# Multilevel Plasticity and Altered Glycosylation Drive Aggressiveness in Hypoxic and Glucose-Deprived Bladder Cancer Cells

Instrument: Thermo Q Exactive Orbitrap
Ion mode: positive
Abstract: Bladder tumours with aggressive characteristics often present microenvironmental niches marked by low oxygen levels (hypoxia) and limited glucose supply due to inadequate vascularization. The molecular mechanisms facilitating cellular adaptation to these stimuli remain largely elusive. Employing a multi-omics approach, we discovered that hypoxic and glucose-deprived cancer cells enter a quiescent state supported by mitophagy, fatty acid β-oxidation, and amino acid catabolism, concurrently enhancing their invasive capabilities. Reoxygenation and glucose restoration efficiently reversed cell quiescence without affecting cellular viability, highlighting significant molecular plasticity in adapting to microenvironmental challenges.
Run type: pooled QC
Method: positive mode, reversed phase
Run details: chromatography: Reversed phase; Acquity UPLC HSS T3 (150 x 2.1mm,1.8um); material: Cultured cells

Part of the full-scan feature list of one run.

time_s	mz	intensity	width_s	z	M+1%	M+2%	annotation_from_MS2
575	89.0715	1.3e6	44	-	-	-
575	523.2454	7.7e5	5	1	30	-
575	507.2714	6.0e5	5	1	30	-
577	280.2632	6.3e5	7	1	23	-
582	275.2579	7.8e5	7	1	17	-
582	336.3105	4.5e5	7	-	-	-
582	380.3369	3.7e5	7	-	-	-
591	251.0466	2.6e6	7	1	13	-
591	703.5730	1.2e6	72	1	45	17
591	733.5553	5.9e5	136	-	-	-
591	706.5365	3.7e5	135	-	-	-	PC 30:0, C38H76NO8P [M+H]+
594	352.3207	4.4e5	7	1	24	-	C22H42NO2+
598	463.1305	3.9e5	5	-	-	-	C23H22F3N2O3S+
600	732.5519	1.3e6	147	-	-	-
600	758.5669	8.4e5	319	1	50	-	PC 34:2, C42H80NO8P [M+H]+
601	746.5672	3.6e5	158	1	50	-
609	256.2633	2.2e6	5	1	17	-
620	654.3307	1.7e6	5	1	39	-
620	637.3041	1.0e6	5	1	37	-
623	282.2790	2.9e6	7	1	18	-
624	174.1278	7.6e6	757	1	13	-	2,2,4-Trimethyl-1,2-dihydroquinoline, C12H15N [M+H]+
624	176.1434	1.3e6	828	-	-	-
632	315.2528	2.5e6	12	1	19	-	Dibutyl sebacate, C18H34O4 [M+H]+
632	169.1699	7.7e5	338	-	-	-	C10H21N2+
632	332.2793	5.0e5	9	1	19	-
634	270.2790	3.2e6	5	1	18	-	C17H36NO+
634	420.3317	2.9e6	7	1	24	4
634	171.1380	7.4e5	9	1	10	-
638	335.2216	6.0e5	8	1	22	-
638	354.3365	4.1e5	7	1	22	-
639	136.0259	4.4e5	73	-	-	-
642	138.0172	2.1e6	315	-	-	-
642	135.9791	5.6e5	7	-	-	-
642	136.0653	3.7e5	8	-	-	-
643	282.2215	9.9e5	7	1	18	-
646	228.1958	5.7e6	7	1	15	-	C13H26NO2+
646	89.0715	1.3e6	47	1	4	-
646	136.0636	5.6e5	168	-	-	-
647	226.1801	3.5e6	7	1	14	-	C13H24NO2+
647	209.1536	8.2e5	7	-	-	-	C13H21O2+
647	208.1696	6.8e5	5	-	-	-	C13H22NO+
647	173.1326	4.0e5	5	1	21	-
647	191.1431	4.0e5	5	-	-	-
648	164.0528	9.8e5	320	-	-	-	C9H10NS+
650	150.0372	7.5e6	102	1	8	-	C8H8NS+
650	137.0248	4.8e6	313	1	3	-
650	178.0685	1.6e6	321	1	13	4	C10H12NS+
652	117.1025	4.3e6	340	-	-	-
652	135.9800	5.4e5	21	-	-	-
654	554.1753	6.1e5	4	-	-	-
654	371.1009	3.9e5	4	-	-	-
655	136.0161	5.2e5	25	-	-	-
656	228.1957	5.3e6	8	1	13	-	C13H26NO2+
656	244.1906	2.2e6	8	1	15	-	C13H26NO3+
656	192.0841	1.5e6	346	-	-	-	C11H14NS+
656	198.1852	3.9e5	8	-	-	-
658	144.9822	3.8e6	148	-	-	-
659	136.0216	6.4e7	99	-	-	-
659	523.4906	1.0e6	313	1	36	-
659	182.0092	9.6e5	316	-	-	-
659	173.1649	8.5e5	335	1	11	-
659	212.0198	5.9e5	304	-	-	-	C9H10NOS2+
659	534.4784	5.4e5	312	-	-	-
659	124.0871	5.3e5	306	-	-	-
660	547.4905	1.6e6	313	-	-	-
660	557.4744	1.2e6	313	-	-	-
660	521.4748	1.1e6	313	-	-	-
660	531.4591	6.7e5	304	-	-	-
660	536.4941	6.4e5	313	-	-	-
662	545.4748	1.5e6	313	-	-	-
662	271.2743	5.5e5	5	-	-	-
662	555.4586	5.5e5	313	1	41	-
662	519.4589	5.2e5	273	-	-	-
662	136.0649	4.7e5	15	-	-	-
668	569.4743	7.5e5	315	-	-	-
668	511.4905	3.6e5	312	-	-	-
670	533.4746	1.4e6	313	-	-	-
670	543.4590	7.4e5	313	-	-	-
670	548.4942	6.6e5	312	-	-	-
674	685.2018	4.9e5	281	-	-	-
675	583.4900	6.0e5	315	-	-	-
675	546.4785	5.8e5	312	-	-	-
676	559.4901	1.4e6	313	1	42	-
678	571.4900	9.8e5	313	-	-	-
679	284.2946	2.8e6	7	1	19	-
679	525.5063	7.7e5	313	1	40	-
679	522.4784	4.2e5	312	-	-	-
681	535.4905	1.6e6	315	-	-	-
681	595.4898	4.3e5	313	-	-	-
682	684.2012	7.6e5	278	-	-	-
682	363.2527	7.2e5	15	1	23	-
682	136.0164	5.1e5	23	-	-	-
682	686.1996	3.8e5	278	-	-	-
685	135.9800	5.0e5	7	-	-	-
686	509.4748	5.1e5	313	-	-	-
687	310.3102	5.5e5	7	-	-	-	C20H40NO+
689	136.0651	4.2e5	9	-	-	-
691	136.0165	4.6e5	35	-	-	-
694	558.4780	4.9e5	313	-	-	-
694	581.4743	4.5e5	313	-	-	-
694	572.4936	4.2e5	315	-	-	-
698	427.3780	3.7e5	13	1	32	-
707	135.9786	4.7e5	12	-	-	-
714	195.1227	4.3e5	374	-	-	-
715	113.1077	1.5e6	345	-	-	-	C6H13N2+
715	135.9806	3.8e5	8	-	-	-
722	136.0164	4.0e5	31	-	-	-
726	628.1933	4.8e5	7	1	55	41
730	135.9800	4.6e5	12	-	-	-
737	136.0164	4.5e5	43	-	-	-
748	536.1651	1.0e6	26	1	46	28
757	391.2836	3.3e7	7	1	26	4
757	149.0233	1.7e7	8	1	9	1
757	413.2658	2.4e6	8	1	26	4
757	121.0286	8.5e5	7	-	-	-
757	429.2398	7.2e5	5	1	25	-
757	167.0338	6.4e5	8	-	-	-	C8H7O4+
757	113.1328	5.4e5	7	-	-	-
757	190.0498	4.9e5	7	-	-	-
757	71.0862	4.8e5	7	-	-	-
758	135.9784	4.8e5	17	-	-	-
761	136.0163	4.7e5	36	-	-	-
762	371.3154	1.2e6	7	1	24	-	Di(2-ethylhexyl) adipate, C22H42O4 [M+H]+
773	401.3412	3.9e5	7	-	-	-
783	338.3414	6.6e6	8	1	24	2
783	144.9821	2.9e6	156	-	-	-
788	135.9788	4.7e5	24	-	-	-
788	136.0164	4.6e5	82	-	-	-
804	138.0773	2.3e6	262	-	-	-	C5H8N5+
804	537.5063	1.1e6	312	-	-	-
804	136.0647	5.1e5	23	-	-	-
805	136.0172	4.1e5	34	-	-	-
826	150.0372	6.6e6	214	-	-	-	C8H8NS+
828	135.9803	4.8e5	16	-	-	-
838	136.0163	4.5e5	40	-	-	-
844	136.0216	6.0e7	214	-	-	-	C7H6NS+
844	610.1828	5.5e5	59	-	-	-
846	561.5059	7.5e5	309	-	-	-
846	585.5058	4.1e5	309	-	-	-
846	550.5100	3.9e5	308	-	-	-
861	74.0971	1.1e6	292	-	-	-
862	782.5661	8.5e5	110	-	-	-	C42H82NNaO8P+
862	538.5098	4.0e5	308	-	-	-
863	549.5063	9.5e5	309	-	-	-
863	573.5059	5.8e5	305	-	-	-
866	135.9804	4.1e5	11	-	-	-
870	136.0639	5.1e5	20	-	-	-
871	135.9785	4.7e5	8	-	-	-
871	136.0162	4.3e5	34	-	-	-
882	135.9791	4.6e5	34	-	-	-
894	136.0164	4.2e5	54	-	-	-
900	138.0773	2.1e6	43	-	-	-	C5H8N5+
914	136.0125	4.3e5	15	-	-	-
916	135.9799	4.6e5	15	1	8	-
916	136.0649	4.2e5	5	-	-	-
922	597.5055	4.7e5	302	-	-	-
929	706.5364	5.5e5	54	-	-	-	PC 30:0, C38H76NO8P [M+H]+
931	760.5825	4.3e6	275	1	45	-	PC 34:1, C42H82NO8P [M+H]+
931	104.1074	3.4e6	5	-	-	-
931	786.5980	1.8e6	234	1	47	30	PC 36:2, C44H84NO8P [M+H]+
931	703.5730	1.8e6	5	1	46	-
931	732.5518	1.5e6	44	1	45	-
931	808.5818	6.2e5	96	-	-	-
931	734.5665	5.3e5	101	-	-	-
931	784.5821	4.8e5	206	-	-	-
931	75.1005	4.8e5	5	-	-	-
931	101.0714	4.3e5	8	-	-	-
932	167.0128	1.5e7	9	1	5	-
932	151.0352	4.1e6	13	1	4	13
932	255.9440	3.9e6	5	-	-	-
932	163.1229	3.9e6	5	1	10	-
932	282.9048	2.2e6	5	-	-	-
932	173.0785	2.0e6	8	1	8	-
932	350.8921	1.7e6	4	-	-	-
932	296.9708	1.3e6	5	-	-	-
932	152.9471	1.2e6	5	-	-	-
932	239.9664	1.1e6	6	-	-	-
932	323.9313	1.0e6	4	-	-	-
932	193.9737	9.3e5	5	-	-	-
932	217.1046	8.1e5	6	-	-	-
932	280.9929	7.3e5	5	-	-	-
932	154.0049	7.2e5	10	-	-	-
932	412.8625	6.2e5	4	-	-	-
932	480.8499	5.6e5	4	-	-	-
932	365.8676	4.7e5	5	-	-	-
932	266.9272	4.7e5	4	-	-	-
932	111.0669	4.7e5	13	-	-	-
932	152.0360	4.7e5	10	-	-	-
932	208.0393	4.6e5	6	-	-	-
932	307.9536	4.5e5	4	-	-	-
932	128.0820	3.8e5	9	-	-	-
933	125.9864	1.8e7	23	1	3	-
933	130.1591	1.4e7	5	1	9	-
933	102.0343	1.3e7	5	-	-	-
933	181.9882	4.4e6	13	1	5	-
933	97.9919	3.1e6	15	-	-	-
933	174.1852	2.8e6	5	1	11	-
933	139.0179	2.3e6	11	-	-	-
933	270.9193	1.5e6	6	-	-	-
933	102.5360	1.3e6	11	-	-	-
